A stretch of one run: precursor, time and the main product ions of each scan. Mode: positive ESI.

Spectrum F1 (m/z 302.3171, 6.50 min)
285.3027 <12>
284.2967 <67>
266.2883 <26>
255.2909 <9>
254.2866 <80>
252.2718 <6>
240.2719 <9>
213.2458 <9>
212.2408 <100>
159.1201 <5>
147.1220 <6>
135.1208 <7>
133.1028 <7>
131.0067 <8>
119.0903 <6>
109.1052 <6>
95.0903 <11>
92.0629 <6>
91.0594 <88>
83.0886 <4>
81.0751 <11>
67.0606 <4>

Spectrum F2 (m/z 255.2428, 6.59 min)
253.2193 <100>
211.1751 <6>
163.1556 <5>
135.1202 <8>
121.1053 <20>
111.0866 <8>
109.1057 <6>
109.0678 <5>
107.0913 <9>
97.0683 <8>
95.0902 <13>
93.0751 <12>
85.0333 <5>
81.0756 <8>

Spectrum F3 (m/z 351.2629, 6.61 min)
349.2380 <100>
343.2179 <46>
333.1736 <32>
325.2110 <90>
182.0483 <28>
152.0819 <38>
150.0595 <31>
103.0436 <28>

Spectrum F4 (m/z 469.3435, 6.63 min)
467.3193 <40>
467.2716 <50>
466.3024 <14>
461.2723 <21>
431.2595 <18>
403.2387 <14>
255.1584 <14>
190.1351 <33>
189.1289 <31>
184.0766 <22>
175.1157 <19>
155.0172 <16>
150.1039 <51>
149.0995 <100>
137.1344 <14>
131.0737 <55>
121.1056 <22>
109.1069 <17>
107.0903 <32>
103.0801 <22>
97.1073 <15>
85.0357 <19>

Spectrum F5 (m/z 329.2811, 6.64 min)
279.2357 <96>
261.2259 <91>
243.2136 <30>
163.1519 <23>
161.1370 <44>
149.1375 <26>
147.1216 <30>
139.1153 <44>
135.1211 <63>
133.1061 <34>
131.0906 <23>
123.1216 <48>
121.1058 <92>
119.0891 <28>
109.1061 <100>
107.0904 <44>
97.1060 <29>
97.0685 <22>
95.0906 <99>
93.0755 <60>
81.0751 <73>
79.0599 <31>

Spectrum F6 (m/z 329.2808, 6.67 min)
279.2352 <53>
261.2252 <44>
161.1362 <22>
159.1207 <16>
149.1364 <19>
147.1205 <20>
145.1057 <21>
139.1162 <32>
135.1209 <36>
133.1051 <24>
131.0912 <15>
123.1219 <13>
121.1057 <74>
119.0908 <18>
109.1056 <68>
107.0901 <36>
105.0741 <12>
95.0907 <100>
93.0751 <37>
81.0752 <68>
79.0597 <21>
67.0613 <12>

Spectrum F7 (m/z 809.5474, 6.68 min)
738.5050 <40>
737.5013 <100>
483.3078 <22>
351.2561 <19>
132.0777 <22>
131.0748 <74>

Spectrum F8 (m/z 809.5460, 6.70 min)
738.5110 <37>
737.5052 <100>
189.1174 <16>
132.0783 <16>
131.0749 <53>
103.0820 <14>

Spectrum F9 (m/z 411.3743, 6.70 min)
203.1471 <19>
201.1000 <19>
190.1335 <20>
189.1305 <87>
175.1152 <33>
174.1042 <10>
161.1367 <12>
159.1225 <10>
150.1057 <19>
149.1002 <100>
148.0100 <10>
147.1190 <27>
145.1047 <11>
137.1366 <16>
135.1201 <10>
135.0861 <11>
133.1061 <12>
130.0908 <14>
121.1053 <13>
105.0765 <10>
95.0908 <12>
84.0866 <18>

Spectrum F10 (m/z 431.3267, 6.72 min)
326.2733 <12>
280.2654 <19>
251.2394 <14>
233.2297 <15>
203.1473 <13>
189.1317 <50>
175.1516 <9>
175.1157 <29>
163.0761 <25>
161.1366 <20>
149.1368 <12>
149.1000 <95>
147.1225 <10>
145.0653 <100>
135.1200 <16>
123.0485 <11>
121.1072 <14>
116.0385 <14>
109.1050 <15>
106.0545 <46>
97.1049 <10>
95.0918 <11>

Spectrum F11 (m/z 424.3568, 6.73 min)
353.2030 <20>
335.1910 <26>
203.1453 <13>
191.1067 <7>
189.1682 <12>
189.1308 <28>
175.1163 <15>
165.0953 <9>
151.0799 <14>
150.1071 <11>
149.1367 <8>
149.1007 <100>
147.1217 <13>
145.1081 <8>
144.1063 <14>
135.1219 <10>
121.1056 <9>
119.0899 <12>
109.1066 <8>
107.0896 <12>
95.0893 <10>
85.0339 <75>

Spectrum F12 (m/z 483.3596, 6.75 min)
481.3281 <100>
201.1697 <6>
165.0956 <5>
151.0808 <7>
147.1227 <6>
133.1028 <5>
121.1071 <6>

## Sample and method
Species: Mus musculus
Mass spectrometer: impact
This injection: material: feces; time: day 49 post-infection; extract: 50% methanol; treatment: Trypanosoma cruzi infection (CL+Luc); health: Chagas disease (infected); infection phase: post; method: LC-MS C18 positive ESI, maXis Impact; latitude and longitude as deposited: 32.84 N, 117.26 W
